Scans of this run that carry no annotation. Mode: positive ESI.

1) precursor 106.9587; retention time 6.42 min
59.008 = 504; 67.043 = 36; 74.932 = 785; 75.003 = 1000; 77.018 = 226; 77.086 = 30; 78.985 = 31; 84.956 = 22; 85.014 = 30; 88.955 = 222; 89.020 = 350

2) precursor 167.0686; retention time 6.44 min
58.942 = 276; 74.931 = 247; 84.960 = 337; 86.938 = 160; 88.952 = 1000; 90.972 = 112; 90.993 = 142; 98.981 = 104; 102.946 = 83; 102.997 = 121; 104.948 = 73; 105.009 = 162; 116.928 = 89; 118.973 = 84; 120.954 = 685; 125.937 = 158; 130.906 = 172; 130.947 = 180; 134.937 = 71; 138.967 = 289; 148.958 = 260; 149.025 = 257

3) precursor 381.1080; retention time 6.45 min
109.075 = 138; 167.069 = 106; 197.078 = 136; 202.047 = 1000; 218.032 = 80; 284.049 = 124; 285.112 = 178; 286.831 = 132; 291.125 = 111; 301.885 = 79; 302.887 = 52; 312.907 = 220; 326.925 = 65; 327.925 = 94; 330.788 = 53; 330.869 = 82; 332.932 = 101; 344.891 = 97; 347.093 = 73; 348.306 = 128; 362.833 = 67; 381.113 = 107

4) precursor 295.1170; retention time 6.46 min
84.958 = 80; 126.967 = 46; 136.076 = 534; 155.054 = 72; 162.041 = 222; 189.889 = 124; 194.877 = 52; 207.100 = 388; 212.830 = 75; 212.944 = 114; 226.911 = 68; 236.130 = 97; 244.865 = 160; 244.975 = 89; 246.031 = 48; 256.962 = 137; 257.853 = 97; 258.888 = 152; 259.927 = 73; 276.912 = 50; 277.165 = 67; 295.116 = 1000

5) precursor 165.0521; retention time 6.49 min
75.005 = 29; 88.968 = 28; 96.992 = 46; 102.971 = 45; 118.986 = 86; 132.888 = 305; 132.902 = 425; 132.958 = 1000; 133.035 = 289; 133.067 = 46; 134.114 = 21; 140.927 = 45; 146.929 = 27; 146.974 = 55; 147.005 = 250; 147.040 = 145; 148.937 = 111; 149.938 = 86; 165.053 = 832

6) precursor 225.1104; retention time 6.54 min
84.960 = 552; 112.963 = 152; 116.071 = 110; 125.061 = 174; 126.054 = 99; 145.029 = 72; 145.083 = 36; 148.896 = 35; 148.953 = 36; 150.915 = 58; 156.956 = 54; 160.936 = 30; 161.942 = 109; 170.987 = 100; 178.946 = 85; 179.928 = 16; 192.941 = 20; 193.043 = 84; 196.984 = 137; 207.101 = 38; 220.977 = 31; 225.109 = 1000

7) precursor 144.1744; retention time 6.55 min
55.931 = 18; 81.960 = 50; 84.960 = 312; 84.997 = 10; 87.923 = 114; 98.977 = 50; 104.946 = 40; 108.956 = 21; 109.952 = 8; 111.939 = 111; 112.002 = 17; 120.962 = 140; 121.021 = 8; 127.077 = 45; 128.940 = 123; 134.939 = 72; 144.174 = 1000

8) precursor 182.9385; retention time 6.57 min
84.961 = 66; 132.889 = 163; 136.932 = 797; 138.171 = 24; 138.980 = 52; 144.043 = 82; 147.037 = 95; 148.944 = 261; 150.906 = 86; 151.036 = 1000; 151.080 = 41; 151.100 = 26; 159.924 = 321; 159.993 = 21; 163.898 = 99; 164.967 = 153; 165.052 = 429; 182.938 = 933

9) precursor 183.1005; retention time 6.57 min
55.013 = 25; 84.959 = 117; 102.972 = 57; 132.901 = 45; 132.958 = 52; 136.907 = 52; 136.931 = 678; 147.011 = 41; 150.943 = 28; 151.033 = 21; 154.977 = 44; 164.928 = 18; 164.959 = 60; 164.980 = 66; 165.049 = 42; 166.058 = 69; 183.101 = 1000

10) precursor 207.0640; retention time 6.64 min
56.965 = 1000; 76.928 = 85; 80.949 = 368; 84.961 = 583; 94.002 = 800; 94.042 = 55; 132.946 = 48; 138.936 = 233; 142.978 = 429; 152.905 = 462; 154.971 = 130; 156.957 = 130; 156.996 = 127; 160.959 = 372; 162.890 = 115; 170.921 = 453; 174.966 = 366; 178.937 = 235; 188.933 = 453; 197.193 = 36

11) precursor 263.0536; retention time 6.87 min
69.019 = 72; 84.957 = 146; 115.038 = 635; 116.068 = 154; 125.937 = 156; 127.127 = 49; 140.916 = 116; 170.087 = 126; 171.044 = 304; 171.094 = 26; 186.900 = 234; 188.944 = 387; 199.121 = 230; 200.945 = 330; 200.974 = 20; 212.886 = 125; 212.904 = 57; 212.946 = 49; 244.992 = 70; 259.978 = 176; 263.053 = 1000

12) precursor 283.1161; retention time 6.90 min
52.999 = 456; 72.080 = 745; 80.025 = 246; 84.960 = 645; 87.044 = 217; 89.022 = 921; 89.057 = 227; 90.026 = 537; 113.012 = 291; 150.960 = 260; 179.035 = 272; 190.908 = 239; 196.876 = 202; 199.903 = 531; 204.910 = 380; 209.080 = 757; 213.926 = 261; 218.934 = 401; 221.093 = 298; 234.885 = 275; 246.952 = 263; 283.116 = 1000

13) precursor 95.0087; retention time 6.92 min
62.946 = 109; 62.988 = 96; 66.970 = 103; 75.000 = 45; 76.961 = 26; 76.999 = 67; 80.878 = 10; 80.996 = 37; 84.958 = 33; 88.991 = 71; 92.995 = 30; 95.009 = 1000

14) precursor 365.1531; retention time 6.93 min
82.944 = 72; 90.977 = 85; 123.054 = 116; 145.017 = 36; 209.050 = 43; 209.925 = 128; 233.041 = 69; 233.073 = 139; 274.832 = 41; 277.095 = 90; 293.066 = 51; 294.948 = 74; 299.146 = 100; 301.053 = 56; 303.109 = 101; 314.830 = 51; 319.038 = 43; 321.124 = 224; 328.974 = 42; 332.907 = 38; 346.865 = 42; 365.156 = 1000

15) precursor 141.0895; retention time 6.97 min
64.927 = 115; 64.949 = 140; 67.053 = 112; 68.980 = 165; 71.047 = 111; 76.928 = 1000; 76.996 = 115; 79.011 = 303; 80.993 = 215; 82.960 = 137; 84.960 = 418; 85.942 = 47; 90.980 = 245; 90.998 = 33; 97.956 = 439; 107.009 = 193; 107.020 = 48; 108.979 = 116; 109.024 = 434; 122.910 = 245; 123.082 = 72; 123.117 = 22

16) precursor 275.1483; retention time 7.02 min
76.996 = 122; 84.958 = 73; 100.041 = 99; 112.992 = 85; 114.089 = 76; 132.103 = 1000; 142.999 = 135; 150.117 = 87; 160.973 = 181; 170.116 = 98; 192.960 = 117; 201.998 = 128; 206.941 = 75; 210.941 = 99; 215.069 = 73; 220.886 = 78; 224.924 = 120; 229.079 = 111; 232.138 = 98; 256.926 = 106; 265.987 = 148; 275.150 = 346

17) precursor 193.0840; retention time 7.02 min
59.048 = 162; 71.069 = 53; 84.959 = 1000; 86.987 = 22; 97.010 = 103; 98.981 = 130; 101.000 = 62; 119.007 = 90; 121.097 = 156; 128.952 = 120; 128.969 = 49; 131.007 = 429; 132.903 = 75; 132.990 = 32; 133.048 = 209; 142.948 = 38; 146.999 = 40; 161.019 = 162; 175.127 = 102; 177.020 = 109; 193.082 = 99

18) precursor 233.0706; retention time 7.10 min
56.965 = 84; 70.981 = 898; 84.960 = 141; 96.982 = 68; 96.995 = 275; 99.013 = 98; 112.992 = 165; 125.026 = 50; 129.024 = 297; 136.931 = 200; 155.039 = 99; 156.971 = 64; 172.968 = 53; 181.975 = 51; 187.066 = 1000; 188.021 = 47; 196.900 = 74; 197.974 = 52; 200.880 = 64; 202.930 = 46; 228.913 = 53; 233.071 = 212

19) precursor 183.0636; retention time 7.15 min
74.939 = 231; 84.960 = 205; 88.965 = 136; 89.001 = 124; 90.904 = 142; 95.086 = 181; 103.016 = 206; 108.964 = 152; 118.922 = 327; 119.011 = 148; 120.956 = 192; 123.080 = 323; 133.026 = 339; 135.030 = 124; 136.932 = 1000; 138.910 = 134; 140.096 = 216; 147.039 = 261; 151.019 = 125; 152.055 = 156; 152.971 = 123; 183.060 = 239

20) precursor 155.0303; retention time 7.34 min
55.054 = 26; 58.953 = 30; 64.998 = 155; 72.936 = 50; 76.998 = 239; 79.054 = 34; 84.960 = 64; 88.952 = 27; 90.903 = 340; 90.980 = 223; 92.993 = 74; 95.009 = 1000; 97.067 = 34; 106.954 = 102; 109.024 = 26; 118.918 = 98; 122.930 = 106; 122.949 = 49; 124.965 = 116; 129.999 = 44; 136.931 = 140; 136.974 = 29

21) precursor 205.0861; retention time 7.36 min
124.963 = 48; 126.924 = 33; 143.977 = 27; 154.940 = 14; 154.972 = 19; 159.030 = 29; 167.913 = 21; 169.909 = 59; 172.914 = 18; 172.987 = 459; 174.932 = 19; 178.927 = 55; 187.002 = 677; 187.202 = 14; 188.898 = 75; 189.100 = 47; 190.142 = 19; 205.086 = 1000

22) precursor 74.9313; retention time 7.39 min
57.031 = 9; 65.975 = 12; 74.931 = 1000

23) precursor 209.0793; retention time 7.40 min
56.964 = 211; 58.064 = 226; 58.962 = 354; 84.959 = 692; 132.965 = 137; 133.006 = 252; 135.906 = 213; 142.891 = 505; 146.936 = 85; 150.077 = 82; 150.970 = 275; 156.917 = 518; 162.918 = 558; 166.939 = 356; 172.936 = 331; 176.963 = 1000; 176.994 = 497; 190.947 = 101; 190.971 = 180; 191.939 = 125; 193.130 = 314; 209.082 = 601

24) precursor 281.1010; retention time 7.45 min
84.960 = 308; 123.037 = 155; 136.058 = 140; 136.928 = 118; 177.049 = 135; 182.995 = 91; 191.071 = 116; 194.873 = 100; 196.063 = 121; 198.927 = 176; 209.080 = 87; 210.922 = 101; 212.948 = 240; 216.942 = 510; 223.056 = 122; 223.090 = 117; 225.037 = 152; 226.960 = 59; 230.956 = 666; 244.920 = 67; 244.974 = 83; 281.100 = 1000

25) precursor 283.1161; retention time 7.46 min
87.980 = 403; 90.977 = 329; 101.062 = 350; 141.002 = 416; 175.068 = 265; 194.944 = 289; 202.979 = 286; 204.904 = 297; 207.034 = 425; 209.080 = 1000; 209.862 = 248; 218.938 = 557; 222.937 = 273; 232.955 = 507; 237.007 = 982; 239.908 = 546; 246.896 = 416; 250.914 = 377; 251.023 = 349; 264.914 = 324; 265.107 = 392; 283.114 = 765

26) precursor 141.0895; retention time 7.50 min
76.929 = 373; 79.014 = 1000; 79.047 = 55; 90.900 = 87; 92.993 = 170; 95.988 = 58; 100.962 = 431; 101.015 = 22; 107.004 = 81; 108.977 = 116; 122.948 = 270

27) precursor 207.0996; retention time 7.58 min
56.966 = 87; 84.960 = 1000; 96.937 = 128; 103.014 = 117; 113.002 = 179; 116.079 = 57; 128.955 = 109; 129.000 = 59; 132.886 = 93; 140.050 = 120; 140.993 = 152; 142.936 = 277; 142.985 = 147; 153.019 = 104; 156.970 = 71; 156.993 = 134; 160.936 = 115; 160.970 = 120; 162.946 = 76; 174.934 = 65; 174.971 = 101; 207.100 = 107

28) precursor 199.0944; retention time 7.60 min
84.961 = 1000; 102.942 = 203; 120.953 = 618; 123.068 = 338; 134.894 = 406; 134.941 = 387; 136.987 = 329; 138.967 = 390; 146.959 = 231; 148.944 = 174; 148.955 = 254; 150.964 = 191; 150.997 = 287; 154.917 = 323; 155.918 = 140; 162.942 = 226; 163.033 = 560; 163.060 = 199; 166.959 = 398; 180.924 = 280; 180.985 = 478; 199.095 = 704

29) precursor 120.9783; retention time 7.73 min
61.038 = 74; 84.960 = 56; 88.953 = 1000; 88.979 = 84; 89.001 = 30; 89.042 = 27; 91.033 = 40; 93.012 = 111; 102.972 = 516; 103.008 = 165; 103.034 = 29; 111.022 = 64; 120.977 = 342

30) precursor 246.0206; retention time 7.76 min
56.965 = 324; 58.064 = 427; 84.958 = 642; 85.963 = 520; 86.094 = 513; 93.069 = 344; 132.905 = 494; 139.042 = 208; 140.981 = 147; 152.980 = 155; 169.940 = 182; 175.077 = 609; 177.952 = 254; 182.156 = 609; 195.988 = 369; 197.945 = 454; 199.935 = 409; 210.149 = 695; 213.999 = 202; 223.029 = 1000; 228.196 = 223; 246.024 = 447

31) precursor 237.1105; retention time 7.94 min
56.961 = 100; 68.981 = 82; 84.051 = 60; 84.960 = 218; 88.023 = 61; 96.994 = 86; 130.888 = 131; 147.910 = 65; 160.900 = 177; 160.993 = 153; 163.073 = 89; 170.933 = 120; 172.908 = 91; 175.032 = 115; 176.854 = 63; 190.942 = 166; 192.937 = 128; 204.880 = 87; 204.981 = 1000; 218.938 = 85; 219.003 = 79; 237.113 = 98

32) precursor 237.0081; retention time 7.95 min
56.965 = 254; 84.961 = 129; 95.046 = 44; 132.998 = 55; 149.017 = 104; 149.096 = 53; 160.896 = 158; 160.991 = 686; 161.041 = 75; 173.796 = 51; 176.887 = 77; 177.146 = 22; 182.156 = 124; 186.972 = 110; 190.847 = 66; 204.906 = 24; 204.981 = 1000; 205.034 = 26; 218.935 = 179; 219.163 = 112

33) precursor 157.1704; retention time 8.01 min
57.071 = 376; 70.978 = 37; 74.930 = 126; 84.960 = 73; 87.009 = 141; 92.906 = 178; 92.948 = 91; 92.975 = 55; 97.066 = 106; 100.956 = 112; 101.109 = 492; 101.140 = 29; 106.958 = 49; 110.974 = 48; 110.987 = 35; 111.003 = 34; 112.993 = 101; 121.007 = 42; 138.950 = 56; 138.970 = 36; 139.012 = 157; 157.171 = 1000

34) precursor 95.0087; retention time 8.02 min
62.987 = 15; 64.996 = 134; 76.997 = 27; 92.993 = 174; 95.008 = 1000

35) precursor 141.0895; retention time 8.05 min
61.030 = 11; 90.982 = 97; 96.923 = 24; 108.954 = 173; 109.025 = 302; 109.062 = 9; 109.083 = 14; 112.988 = 98; 123.007 = 20; 123.065 = 90; 131.034 = 37; 141.090 = 1000

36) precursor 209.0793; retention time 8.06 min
56.965 = 161; 56.973 = 39; 68.981 = 45; 84.956 = 157; 114.094 = 266; 134.880 = 62; 149.072 = 154; 157.912 = 95; 159.019 = 52; 162.929 = 99; 162.970 = 92; 164.018 = 33; 171.056 = 164; 172.931 = 73; 172.958 = 362; 177.035 = 85; 190.978 = 107; 191.069 = 1000; 191.121 = 25; 192.074 = 256; 192.102 = 28; 209.080 = 215

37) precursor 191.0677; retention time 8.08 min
80.947 = 75; 84.960 = 1000; 88.048 = 158; 95.084 = 115; 96.992 = 76; 124.963 = 158; 126.005 = 109; 128.071 = 75; 128.944 = 437; 136.929 = 172; 138.918 = 197; 142.922 = 245; 144.963 = 300; 145.021 = 383; 148.112 = 85; 150.953 = 194; 152.978 = 160; 154.974 = 73; 172.868 = 95; 172.932 = 511; 172.967 = 142; 191.064 = 135

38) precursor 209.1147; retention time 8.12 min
74.017 = 11; 124.859 = 12; 128.967 = 110; 129.912 = 46; 156.062 = 43; 162.991 = 31; 164.107 = 18; 167.949 = 21; 176.959 = 143; 178.096 = 14; 181.072 = 24; 184.782 = 13; 190.983 = 30; 191.020 = 25; 191.069 = 314; 191.121 = 7; 191.160 = 7; 192.912 = 78; 193.088 = 39; 199.921 = 114; 199.956 = 7; 209.115 = 1000

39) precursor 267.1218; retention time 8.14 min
81.031 = 29; 134.940 = 34; 136.998 = 11; 151.036 = 179; 153.051 = 67; 170.933 = 75; 176.897 = 61; 188.942 = 65; 191.068 = 46; 191.939 = 84; 192.040 = 11; 198.905 = 14; 209.076 = 246; 211.059 = 79; 216.943 = 147; 218.920 = 11; 231.096 = 27; 234.907 = 31; 235.865 = 10; 235.941 = 35; 249.910 = 116; 267.122 = 1000

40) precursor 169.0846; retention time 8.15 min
56.962 = 28; 60.939 = 73; 80.949 = 32; 84.957 = 61; 88.998 = 196; 92.966 = 55; 96.994 = 58; 101.006 = 36; 106.944 = 29; 108.969 = 68; 118.920 = 564; 119.010 = 413; 121.013 = 30; 122.949 = 112; 133.023 = 41; 136.932 = 1000; 137.021 = 191; 137.174 = 27; 138.979 = 106; 150.988 = 77; 151.071 = 35; 155.946 = 44

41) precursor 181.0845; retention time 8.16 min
69.069 = 67; 70.979 = 73; 84.960 = 1000; 85.113 = 26; 85.965 = 61; 93.013 = 221; 116.932 = 186; 116.979 = 77; 118.944 = 54; 118.972 = 92; 125.960 = 121; 126.964 = 67; 130.918 = 21; 133.920 = 231; 134.940 = 58; 143.043 = 52; 145.007 = 95; 148.968 = 47; 150.964 = 147; 163.024 = 100

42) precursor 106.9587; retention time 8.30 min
59.008 = 379; 74.931 = 508; 75.002 = 1000; 77.018 = 89; 79.054 = 48; 88.956 = 237; 88.991 = 64; 89.017 = 299; 91.048 = 30

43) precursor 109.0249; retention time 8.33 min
74.934 = 53; 76.927 = 205; 76.994 = 25; 78.105 = 6; 79.013 = 199; 84.957 = 28; 85.038 = 7; 88.991 = 31; 90.989 = 17; 92.983 = 103; 95.006 = 33; 107.008 = 47; 109.025 = 1000

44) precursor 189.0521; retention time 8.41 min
77.070 = 76; 79.054 = 522; 83.014 = 341; 84.960 = 428; 109.028 = 580; 114.917 = 313; 114.989 = 140; 120.949 = 97; 124.875 = 150; 126.963 = 607; 130.948 = 741; 138.942 = 124; 138.975 = 261; 140.965 = 144; 144.930 = 1000; 145.020 = 417; 145.067 = 261; 146.939 = 220; 160.920 = 372; 170.878 = 291; 170.974 = 307; 171.007 = 138

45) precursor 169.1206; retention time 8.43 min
60.985 = 89; 84.959 = 100; 86.095 = 57; 88.954 = 85; 88.999 = 520; 90.949 = 61; 103.012 = 189; 104.942 = 138; 104.994 = 133; 108.970 = 200; 110.057 = 166; 118.920 = 332; 119.011 = 494; 122.951 = 207; 125.988 = 118; 127.109 = 142; 132.978 = 159; 133.026 = 288; 133.954 = 302; 134.943 = 194; 136.931 = 1000; 169.123 = 351

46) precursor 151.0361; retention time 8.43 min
56.963 = 77; 58.953 = 57; 68.982 = 173; 78.987 = 127; 86.962 = 284; 87.961 = 124; 88.999 = 706; 90.979 = 99; 92.999 = 99; 96.083 = 46; 100.932 = 43; 101.938 = 152; 103.014 = 1000; 106.982 = 146; 109.971 = 177; 116.931 = 198; 118.963 = 92; 119.008 = 225; 121.013 = 67; 132.946 = 68; 133.025 = 306; 133.061 = 72

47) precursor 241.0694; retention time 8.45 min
83.088 = 48; 84.083 = 199; 84.099 = 35; 84.958 = 542; 85.007 = 22; 145.102 = 357; 159.069 = 1000; 159.101 = 93; 162.948 = 125; 178.928 = 279; 190.896 = 413; 190.937 = 567; 191.010 = 28; 196.972 = 302; 197.010 = 20; 209.869 = 383; 222.951 = 97; 223.188 = 51; 241.070 = 166

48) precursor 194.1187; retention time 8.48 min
69.069 = 46; 108.942 = 20; 129.994 = 60; 130.017 = 8; 145.985 = 37; 168.972 = 22; 176.035 = 117; 176.084 = 6; 176.143 = 79; 194.116 = 1000

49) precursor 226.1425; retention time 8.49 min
67.052 = 151; 84.957 = 240; 148.918 = 134; 152.108 = 36; 162.900 = 157; 164.956 = 55; 170.027 = 148; 185.891 = 248; 193.909 = 203; 194.117 = 1000; 194.971 = 248; 195.023 = 24; 208.062 = 247

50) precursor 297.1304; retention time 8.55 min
135.074 = 12; 169.118 = 37; 185.081 = 62; 185.111 = 8; 231.921 = 43; 238.175 = 37; 238.982 = 55; 239.010 = 9; 259.081 = 8; 260.976 = 43; 264.801 = 21; 264.846 = 13; 264.895 = 81; 264.969 = 134; 265.187 = 8; 278.946 = 44; 278.980 = 19; 279.123 = 48; 281.909 = 52; 285.246 = 107; 288.888 = 34; 297.130 = 1000

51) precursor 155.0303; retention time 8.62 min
84.960 = 37; 90.903 = 28; 95.007 = 80; 122.930 = 200; 123.004 = 1000; 124.938 = 44; 124.966 = 60; 136.930 = 35; 136.945 = 38; 136.985 = 37; 137.007 = 40; 145.950 = 43; 155.029 = 459

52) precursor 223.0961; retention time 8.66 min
84.956 = 407; 84.972 = 63; 105.069 = 319; 112.968 = 567; 143.002 = 159; 172.944 = 1000; 177.091 = 280; 177.915 = 216; 190.924 = 400; 191.067 = 710; 192.937 = 457; 204.902 = 711; 204.945 = 750

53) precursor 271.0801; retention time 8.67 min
84.959 = 282; 149.021 = 252; 182.891 = 161; 183.033 = 160; 183.052 = 59; 188.929 = 295; 195.072 = 396; 195.100 = 24; 197.035 = 53; 220.860 = 172; 220.912 = 30; 221.830 = 37; 221.913 = 232; 223.817 = 75; 224.878 = 90; 224.912 = 729; 225.078 = 182; 252.907 = 712; 252.972 = 233; 253.942 = 259; 253.972 = 56; 271.078 = 1000

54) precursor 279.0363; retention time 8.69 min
80.945 = 250; 84.958 = 617; 121.029 = 277; 149.022 = 1000; 161.010 = 225; 172.930 = 166; 189.004 = 401; 193.049 = 659; 204.979 = 145; 207.896 = 504; 214.826 = 317; 214.945 = 587; 216.997 = 349; 217.013 = 373; 228.930 = 212; 229.066 = 671; 233.028 = 203; 233.069 = 416; 260.908 = 177; 260.952 = 208; 261.023 = 484; 279.036 = 322

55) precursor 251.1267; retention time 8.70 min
58.960 = 194; 81.031 = 54; 84.080 = 36; 84.960 = 311; 90.980 = 136; 122.967 = 31; 139.002 = 108; 149.081 = 54; 160.994 = 96; 172.934 = 126; 175.008 = 98; 178.965 = 226; 188.927 = 50; 193.084 = 706; 200.923 = 223; 206.919 = 113; 218.932 = 150; 222.917 = 128; 232.951 = 139; 233.023 = 77; 233.076 = 43; 251.128 = 1000

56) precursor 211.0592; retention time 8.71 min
71.050 = 49; 75.023 = 96; 79.050 = 88; 80.946 = 65; 83.048 = 54; 84.960 = 284; 85.062 = 66; 100.974 = 154; 105.964 = 131; 121.002 = 76; 121.029 = 122; 122.034 = 94; 134.970 = 107; 137.063 = 101; 146.846 = 45; 146.935 = 118; 148.965 = 105; 149.024 = 1000; 165.009 = 95; 165.023 = 162; 166.940 = 136; 178.950 = 128

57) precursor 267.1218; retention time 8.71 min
74.929 = 278; 84.961 = 250; 98.976 = 236; 110.061 = 286; 136.930 = 626; 150.064 = 570; 150.948 = 222; 157.053 = 245; 162.928 = 478; 177.091 = 203; 181.047 = 239; 188.947 = 468; 202.964 = 247; 207.912 = 514; 209.077 = 306; 216.940 = 863; 216.961 = 293; 230.954 = 253; 235.108 = 260; 251.152 = 446; 260.847 = 377; 267.119 = 1000

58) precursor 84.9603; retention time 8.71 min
56.940 = 149; 56.967 = 149; 84.960 = 1000

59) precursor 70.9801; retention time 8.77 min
53.039 = 143; 56.964 = 68; 70.981 = 1000

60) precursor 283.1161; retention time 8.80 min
66.008 = 179; 74.929 = 144; 80.023 = 157; 80.033 = 70; 97.064 = 235; 107.045 = 143; 111.006 = 329; 125.021 = 152; 129.878 = 73; 142.937 = 203; 179.107 = 99; 190.850 = 84; 194.083 = 171; 207.023 = 168; 208.070 = 86; 211.058 = 1000; 218.941 = 87; 225.113 = 83; 232.915 = 201; 232.951 = 209; 246.955 = 89; 251.087 = 317

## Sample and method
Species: Mus musculus
Acquired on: 6545 Q-TOF LC/MS
Latitude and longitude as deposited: 40.00 N, 83.02 W
Health: ARDS
Material: bronchoalveolar lavage fluid
Treatment: ARDS, sham treatment
Extract: chloroform-methanol-water (1:3:1)
Dataset: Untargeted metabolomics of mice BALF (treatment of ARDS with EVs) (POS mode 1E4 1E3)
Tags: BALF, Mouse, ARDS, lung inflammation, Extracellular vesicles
